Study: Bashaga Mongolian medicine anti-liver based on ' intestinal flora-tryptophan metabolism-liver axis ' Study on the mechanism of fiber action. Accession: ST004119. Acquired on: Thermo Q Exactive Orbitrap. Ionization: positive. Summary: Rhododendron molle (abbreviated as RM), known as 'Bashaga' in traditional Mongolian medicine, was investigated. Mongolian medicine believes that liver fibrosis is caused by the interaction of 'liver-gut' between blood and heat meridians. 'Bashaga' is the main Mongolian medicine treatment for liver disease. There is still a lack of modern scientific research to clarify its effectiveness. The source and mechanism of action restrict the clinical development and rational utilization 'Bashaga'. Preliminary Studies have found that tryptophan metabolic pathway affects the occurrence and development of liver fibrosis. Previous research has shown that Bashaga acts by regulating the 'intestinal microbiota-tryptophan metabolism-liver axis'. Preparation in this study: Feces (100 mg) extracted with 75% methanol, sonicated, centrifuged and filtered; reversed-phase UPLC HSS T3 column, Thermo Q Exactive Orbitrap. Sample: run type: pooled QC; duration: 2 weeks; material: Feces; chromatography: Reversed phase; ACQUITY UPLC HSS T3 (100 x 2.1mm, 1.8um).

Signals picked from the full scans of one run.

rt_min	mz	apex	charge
3.53	102.0920	2.8e5	-
3.53	261.1488	2.8e5	-
3.53	459.2740	2.7e5	-
3.53	293.1378	2.6e5	-
3.53	157.1015	2.5e5	-
3.53	357.2636	2.3e5	-
3.53	171.1171	2.1e5	-
3.57	291.1957	2.4e6	1
3.57	621.2924	1.3e6	-
3.57	430.3169	1.2e6	-
3.57	448.2806	9.7e5	-
3.57	351.2168	8.2e5	-
3.57	251.1282	7.3e5	-
3.57	151.0757	7.2e5	-
3.57	273.1852	6.5e5	-
3.57	427.2316	5.3e5	-
3.57	263.1644	4.9e5	-
3.57	111.5222	4.0e5	-
3.57	339.1799	3.9e5	-
3.57	205.1226	3.8e5	-
3.57	215.1435	3.4e5	-
3.57	299.2009	3.0e5	-
3.60	275.2008	1.8e6	-
3.60	243.0880	1.8e6	-
3.60	391.1391	1.6e6	-
3.60	284.0583	1.6e6	-
3.60	413.1211	1.5e6	-
3.60	355.1181	1.4e6	-
3.60	435.1658	7.9e5	-
3.60	445.2952	7.3e5	-
3.60	249.1124	7.3e5	-
3.60	247.1695	7.0e5	-
3.60	417.1549	6.7e5	-
3.60	294.2148	6.4e5	-
3.60	436.2697	5.4e5	-
3.60	472.2435	5.4e5	-
3.60	453.2975	4.9e5	-
3.60	463.3052	4.8e5	-
3.60	345.1339	4.2e5	-
3.60	247.1332	4.2e5	-
3.60	327.1594	4.1e5	-
3.60	675.2895	4.1e5	-
3.60	469.2935	3.6e5	-
3.60	273.2215	3.4e5	-
3.60	153.0548	2.7e5	-
3.60	377.2321	2.3e5	-
3.60	293.1751	2.2e5	-
3.64	299.0918	2.3e6	-
3.64	321.1810	1.5e6	-
3.64	347.2431	1.5e6	-
3.64	422.2289	1.5e6	-
3.64	494.3112	1.4e6	1
3.64	421.1498	1.3e6	-
3.64	443.1317	1.1e6	-
3.64	476.3004	9.5e5	-
3.64	337.2376	9.5e5	-
3.64	329.2325	8.6e5	-
3.64	319.2269	8.5e5	-
3.64	265.1801	7.8e5	-
3.64	905.3947	5.8e5	-
3.64	304.1911	5.3e5	-
3.64	283.1906	5.2e5	-
3.64	125.0965	5.0e5	-
3.64	315.2322	4.6e5	-
3.64	147.0807	4.6e5	-
3.64	225.0760	4.4e5	-
3.64	301.2165	4.1e5	-
3.64	219.1746	4.1e5	-
3.64	263.1282	4.0e5	-
3.64	341.1956	3.9e5	-
3.64	376.2119	3.7e5	-
3.64	375.2648	3.6e5	-
3.64	201.1277	2.9e5	-
3.64	107.0497	2.9e5	-
3.64	430.3034	2.7e5	-
3.67	139.1120	3.5e5	-
3.67	102.5361	2.6e5	-
3.71	327.2170	1.2e6	-
3.71	251.2008	1.0e6	-
3.71	219.1383	9.2e5	-
3.71	359.2695	8.1e5	-
3.71	269.2114	7.3e5	-
3.71	421.3068	6.0e5	-
3.71	653.3069	5.9e5	-
3.71	325.2738	4.7e5	-
3.71	363.3109	3.6e5	-
3.71	261.1852	2.7e5	-
3.71	161.0600	2.1e5	-
3.74	222.1127	2.2e6	-
3.74	367.2100	2.1e6	1
3.74	432.2419	1.7e6	1
3.74	137.0600	1.7e6	-
3.74	413.3023	1.4e6	1
3.74	163.0756	1.3e6	-
3.74	480.3179	1.3e6	-
3.74	345.1701	1.3e6	-
3.74	239.1281	1.3e6	-
3.74	635.3079	1.2e6	1
3.74	517.3286	1.1e6	-
3.74	403.3535	1.0e6	-
